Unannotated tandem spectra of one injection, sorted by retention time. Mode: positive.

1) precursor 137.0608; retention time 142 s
90.0925:16 122.0322:12 137.0591:100

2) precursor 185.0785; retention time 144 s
84.9591:8 110.0340:13 127.0401:4 153.0535:17 154.0588:6 162.9012:7 169.0865:6 185.0799:100

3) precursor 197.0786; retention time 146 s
95.0471:14 114.0596:8 125.0587:32 141.1427:9 151.0359:11 155.0655:10 174.9764:13 179.0645:28 192.9925:17 197.0818:100

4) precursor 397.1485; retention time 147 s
133.0516:63 152.0427:46 167.0733:100 168.0719:52 235.0967:92 243.1039:49 297.1067:58 337.1536:59 338.1819:57 363.1307:49

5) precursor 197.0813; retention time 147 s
125.0610:15 151.0355:17 152.0510:16 169.1296:17 174.9706:14 174.9893:17 176.0073:6 179.0329:7 179.0713:23 197.0789:100

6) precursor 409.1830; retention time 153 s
101.0643:8 187.0732:5 206.9242:5 220.0971:5 313.1945:5 322.0991:5 347.1425:5 350.1909:5 385.0987:4 409.1856:100

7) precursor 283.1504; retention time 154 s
99.0464:6 139.1115:7 167.1085:6 225.1146:6 265.1073:7 265.1433:12 267.1574:6 267.1952:8 281.1327:7 283.1512:100

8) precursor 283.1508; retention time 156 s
137.1308:3 165.0926:4 167.0676:4 225.0610:3 247.0947:3 248.1419:3 265.1373:9 266.1469:3 281.1404:13 283.1498:100

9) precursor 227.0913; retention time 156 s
140.0481:18 149.1030:12 155.0715:32 173.0819:11 181.0478:23 205.0157:13 208.1379:10 209.0830:16 210.0961:11 227.0932:100

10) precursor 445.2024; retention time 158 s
160.0870:11 174.0917:13 175.0769:16 186.1077:11 193.0826:18 235.1383:11 265.1411:100 266.1437:39 296.0633:16 415.2253:11

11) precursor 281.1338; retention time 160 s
97.0664:4 122.0723:4 123.0822:5 153.1278:4 155.1063:4 165.0887:5 193.0845:4 263.1297:8 265.1390:17 281.1344:100

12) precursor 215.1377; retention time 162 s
93.0722:16 95.0831:11 126.1250:14 139.0088:14 173.0573:15 176.8208:3 215.1378:100

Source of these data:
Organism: Homo sapiens
Mass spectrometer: maXis
Preparation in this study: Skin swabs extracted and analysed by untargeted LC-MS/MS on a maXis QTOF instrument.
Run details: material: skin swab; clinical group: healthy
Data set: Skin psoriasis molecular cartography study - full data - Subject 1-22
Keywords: Skin, Psoriasis
Accession: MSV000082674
